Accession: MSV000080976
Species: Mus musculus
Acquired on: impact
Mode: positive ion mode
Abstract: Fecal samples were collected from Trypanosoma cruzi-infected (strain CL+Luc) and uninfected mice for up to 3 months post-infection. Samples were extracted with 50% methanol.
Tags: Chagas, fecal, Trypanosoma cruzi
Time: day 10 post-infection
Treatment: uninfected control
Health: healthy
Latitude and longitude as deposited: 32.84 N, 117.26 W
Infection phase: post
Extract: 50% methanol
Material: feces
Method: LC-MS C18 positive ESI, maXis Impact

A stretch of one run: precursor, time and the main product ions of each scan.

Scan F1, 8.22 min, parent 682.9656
87.049|11; 99.084|7; 103.046|10; 117.097|38; 131.074|9; 157.126|17; 175.136|29; 186.127|8; 205.112|8; 233.179|12; 303.139|7; 371.241|7; 389.249|11; 419.227|18; 447.294|8; 477.274|14; 487.328|8; 535.310|9; 593.344|9; 649.929|7; 651.396|22; 678.952|17; 679.459|100; 679.962|31; 680.413|10; 680.462|15; 680.512|8; 681.414|8

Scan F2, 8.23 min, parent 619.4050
117.095|6; 118.101|5; 125.100|4; 131.076|14; 135.120|5; 175.138|5; 217.199|4; 279.237|11; 297.245|4; 307.228|12; 313.198|8; 337.237|59; 338.240|10; 389.252|4; 390.253|5; 447.299|11; 461.279|4; 505.338|5; 506.344|4; 540.010|5; 583.399|40; 583.851|6; 583.899|31; 584.396|14; 596.719|5; 617.422|8; 619.404|100

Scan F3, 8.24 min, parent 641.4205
81.037|2; 87.050|2; 99.087|2; 108.093|1; 115.080|1; 117.059|1; 117.096|5; 131.073|1; 157.126|2; 175.138|4; 233.182|2; 313.200|2; 331.178|1; 389.222|2; 389.251|3; 447.284|2; 505.292|1; 505.333|2; 563.347|1; 581.380|4; 581.726|1; 582.395|2; 586.060|1; 612.421|3; 612.912|3; 613.428|1; 621.382|3; 641.419|100

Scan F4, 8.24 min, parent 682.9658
99.086|16; 103.042|9; 103.081|9; 115.079|14; 117.096|38; 133.091|18; 175.136|33; 177.119|10; 233.176|11; 313.207|10; 331.214|7; 361.201|11; 389.244|10; 447.295|12; 477.262|10; 507.318|8; 535.300|8; 593.352|10; 625.414|7; 649.917|9; 651.399|24; 678.956|17; 679.457|100; 679.958|50; 680.420|13; 680.465|21; 681.414|13; 681.460|13

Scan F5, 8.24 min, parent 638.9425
81.039|19; 87.050|24; 115.080|21; 117.059|35; 117.096|62; 157.107|15; 157.129|42; 175.138|100; 186.130|15; 233.179|23; 255.157|18; 291.206|19; 313.201|30; 331.178|23; 389.219|47; 389.261|42; 390.263|16; 447.260|46; 505.300|23; 505.338|17; 563.339|19; 564.354|15; 581.716|24; 612.416|56; 612.921|46; 621.386|21; 635.419|39; 637.387|15

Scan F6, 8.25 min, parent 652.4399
87.050|29; 89.065|26; 99.085|27; 101.101|21; 103.044|64; 115.078|29; 117.095|84; 157.127|30; 175.105|24; 175.138|64; 233.178|38; 277.224|21; 313.201|24; 331.219|23; 375.201|44; 433.240|21; 447.312|23; 491.284|29; 505.323|22; 533.343|23; 549.323|36; 593.386|26; 648.912|53; 649.414|68; 649.924|28; 650.418|100

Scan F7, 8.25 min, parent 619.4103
81.077|6; 87.052|10; 99.088|7; 117.096|13; 131.076|22; 133.087|6; 157.126|8; 175.137|9; 186.126|6; 337.237|36; 540.009|6; 583.398|33; 583.891|15; 584.370|7; 584.405|8; 597.063|5; 616.382|6; 616.427|5; 617.435|8; 619.407|100

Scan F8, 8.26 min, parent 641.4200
115.080|1; 117.058|2; 117.095|5; 157.106|1; 157.125|2; 175.138|2; 186.128|1; 233.181|1; 313.203|2; 331.176|2; 331.215|1; 371.241|1; 389.219|2; 389.254|3; 390.230|1; 447.256|3; 447.292|2; 505.295|2; 505.341|1; 563.338|2; 564.348|1; 603.408|1; 612.416|4; 612.922|2; 613.417|1; 621.383|2; 622.383|1; 641.418|100

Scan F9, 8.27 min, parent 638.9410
99.088|24; 117.095|89; 157.108|35; 175.099|22; 175.137|86; 233.178|45; 291.227|29; 313.203|37; 331.174|27; 332.189|22; 371.246|23; 389.218|62; 389.253|28; 447.262|42; 447.299|58; 448.292|22; 505.301|44; 545.365|24; 563.342|36; 612.418|100; 612.920|53; 621.393|40; 622.387|25; 635.427|59; 635.932|50; 636.074|32; 636.400|32; 637.388|30

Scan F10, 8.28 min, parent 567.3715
89.065|5; 117.096|13; 133.090|4; 145.091|11; 155.021|5; 157.108|4; 175.137|8; 233.177|7; 313.201|6; 331.213|5; 371.248|8; 389.254|12; 390.257|4; 429.289|5; 437.233|5; 445.283|4; 447.293|10; 495.269|3; 505.336|7; 549.346|4; 553.318|6; 563.388|4; 564.688|5; 565.014|4; 565.358|7; 567.368|100

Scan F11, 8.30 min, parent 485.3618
483.381|11; 485.362|100

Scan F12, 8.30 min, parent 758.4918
99.086|2; 103.044|2; 117.096|9; 131.074|1; 133.089|1; 157.109|3; 157.126|4; 158.079|2; 175.137|6; 186.129|4; 233.178|3; 235.124|1; 313.200|2; 331.215|2; 333.155|1; 389.254|3; 391.200|2; 447.296|3; 449.235|1; 507.283|2; 565.320|2; 623.361|3; 624.359|1; 681.405|3; 729.496|2; 739.450|3; 740.444|1; 758.492|100
